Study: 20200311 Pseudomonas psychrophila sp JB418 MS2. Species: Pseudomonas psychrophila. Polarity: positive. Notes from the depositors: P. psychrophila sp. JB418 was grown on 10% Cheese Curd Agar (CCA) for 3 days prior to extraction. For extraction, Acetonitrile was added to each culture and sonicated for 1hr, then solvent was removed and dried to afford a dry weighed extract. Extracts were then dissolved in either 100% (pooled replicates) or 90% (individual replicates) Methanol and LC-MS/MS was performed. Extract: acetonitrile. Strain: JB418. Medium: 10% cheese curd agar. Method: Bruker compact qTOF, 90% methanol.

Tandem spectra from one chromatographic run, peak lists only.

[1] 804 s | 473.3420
  Peak m/z          I
   172.115        357
   173.118         66
   174.111         28
   175.110          9
   286.026          9
   288.035         12
   471.105         19
   471.348         22
   473.343       1000

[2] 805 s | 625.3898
  Peak m/z          I
   172.111         27
   192.983         22
   196.185         23
   383.996         23
   622.448         25
   623.285         22
   623.765         29
   625.391       1000

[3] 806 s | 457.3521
  Peak m/z          I
   165.104         16
   183.103         16
   210.118         18
   212.096         14
   257.072         13
   313.150         12
   314.154         12
   382.364         16
   385.249         17
   435.483         14
   440.388         13
   455.238         16
   455.335         33
   457.350       1000

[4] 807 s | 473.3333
  Peak m/z          I
   152.932         23
   162.012         23
   172.116       1000
   173.113        132
   173.153         23
   174.113         88
   174.140         21
   175.112         35
   235.040         22
   237.023         21
   279.233         23
   286.027         57
   288.033         56
   302.046         21
   471.096         45
   471.121         61
   471.262         24
   471.351         71

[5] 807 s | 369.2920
  Peak m/z          I
   196.113        163
   206.102        236
   209.134        309
   212.142        211
   257.125        191
   324.323       1000
   325.331        248
   329.239        207
   369.293        646

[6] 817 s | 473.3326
  Peak m/z          I
   172.116       1000
   173.118        136
   174.115         72
   175.119         20
   284.011         22
   286.042         27
   471.113         55
   471.329         50
   471.362         54

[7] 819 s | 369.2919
  Peak m/z          I
   150.025         94
   158.103        111
   178.155         87
   196.115        134
   226.171        103
   232.088         85
   260.825         94
   311.146         89
   320.200        103
   324.327       1000
   325.354        223
   340.177         96
   353.193         89
   367.296        106

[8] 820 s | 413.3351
  Peak m/z          I
   153.050        983
   194.100        831
   258.992        881
   283.265        780
   284.115       1000
   295.216        831
   411.338        864

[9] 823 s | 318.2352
  Peak m/z          I
   157.093        128
   174.136        112
   202.108        116
   213.105        112
   235.858        171
   236.048        100
   265.872         98
   274.933        103
   316.185        306
   316.223       1000

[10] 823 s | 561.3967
  Peak m/z          I
   172.115         10
   182.929         10
   211.212         12
   233.196         12
   267.135         10
   335.258         14
   349.145         10
   364.218         13
   453.412         11
   459.811         12
   468.380         12
   480.194          9
   489.487         11
   493.293         11
   559.313         13
   559.362         15
   559.421         47
   561.396       1000

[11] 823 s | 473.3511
  Peak m/z          I
   172.116        335
   173.122         46
   174.114         13
   175.126         11
   220.067          7
   286.032         22
   288.056         10
   303.054          7
   471.110         21
   471.359         33
   473.346       1000

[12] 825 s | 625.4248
  Peak m/z          I
   199.105        853
   622.418        824
   623.276       1000

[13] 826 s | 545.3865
  Peak m/z          I
   232.978        710
   318.240        785
   330.168        688
   347.071        806
   437.287        785
   543.332        796
   543.366        957
   543.409       1000

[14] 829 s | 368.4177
  Peak m/z          I
   158.118         67
   324.325       1000
   325.336        287
   326.324         70

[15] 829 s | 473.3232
  Peak m/z          I
   172.115       1000
   173.118        184
   174.111         68
   286.038         33
   288.036         26
   471.107         70
   471.349         61
   471.413         22

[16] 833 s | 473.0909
  Peak m/z          I
   172.116       1000
   173.120         98
   288.030         29
   471.110         45
   471.371         42

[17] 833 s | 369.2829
  Peak m/z          I
   158.097        158
   185.113         69
   212.148         83
   269.262         95
   324.328       1000
   325.329        194
   367.292         66

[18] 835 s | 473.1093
  Peak m/z          I
   172.115       1000
   173.120         81
   174.111         30
   286.034         29
   471.104         35
   471.333         62

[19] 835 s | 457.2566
  Peak m/z          I
   168.117        261
   246.967        239
   308.248        246
   313.096        231
   316.238        276
   320.253       1000
   320.296        261
   455.212        343
   455.328        847

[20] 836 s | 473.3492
  Peak m/z          I
   172.116        278
   173.119         36
   174.110         16
   208.068          6
   286.041         12
   288.031          6
   289.038          8
   300.046          7
   336.255          8
   471.103         10
   471.153         13
   471.352         19
   471.389         20
   473.344       1000

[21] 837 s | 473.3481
  Peak m/z          I
   172.115        361
   173.120         46
   174.113         10
   286.039         12
   471.112         13
   471.362         23
   471.398         11
   473.345       1000

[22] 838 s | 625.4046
  Peak m/z          I
   171.061        910
   199.092        782
   213.117        936
   623.347       1000

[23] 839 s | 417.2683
  Peak m/z          I
   160.094        294
   248.145        328
   283.255        383
   415.300        642
   415.336       1000

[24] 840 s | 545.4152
  Peak m/z          I
   229.185        534
   240.238        432
   437.194        541
   437.216        726
   543.416       1000

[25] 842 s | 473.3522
  Peak m/z          I
   172.117       1000
   173.121        166
   174.109        106
   175.126         25
   230.148         21
   270.025         22
   286.032         77
   288.039         27
   305.053         25
   337.268         22
   346.286         21
   416.265         22
   471.113         72
   471.349        115
   471.407         72

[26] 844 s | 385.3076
  Peak m/z          I
   151.147        407
   154.075        300
   172.117        643
   195.958        364
   201.964        450
   202.067        336
   215.952        636
   233.073        307
   246.118        450
   247.029        343
   254.300        371
   294.315       1000
   296.338        521
   297.306        364
   325.357        307
   363.894        379
   383.229        371
   383.272        814

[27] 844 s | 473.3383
  Peak m/z          I
   172.116        321
   172.156         16
   173.120         48
   174.109         10
   204.081          9
   225.945          8
   270.037         10
   316.231          9
   471.108         19
   471.349         28
   471.383         25
   473.345       1000

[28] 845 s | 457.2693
  Peak m/z          I
   163.079         34
   176.153         42
   185.117         41
   189.014         54
   243.146         34
   288.146         34
   289.092         36
   301.103         34
   320.253        104
   323.121         35
   331.121         52
   349.198         39
   411.328         36
   455.189         71
   455.247         35
   455.345         82
   455.412         42
   457.276       1000

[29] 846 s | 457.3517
  Peak m/z          I
   183.121         17
   195.098         11
   199.086         12
   236.067         14
   249.198         13
   297.289         14
   301.115         14
   313.153         19
   320.260         14
   329.099         11
   346.100         13
   352.297         12
   382.340         14
   413.150         12
   415.300         15
   455.271         11
   455.325         41
   457.347       1000

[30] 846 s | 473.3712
  Peak m/z          I
   172.116       1000
   172.162         37
   173.119        166
   174.113         67
   286.030         31
   288.028         22
   339.180         22
   471.094         61
   471.309         36
   471.369        104
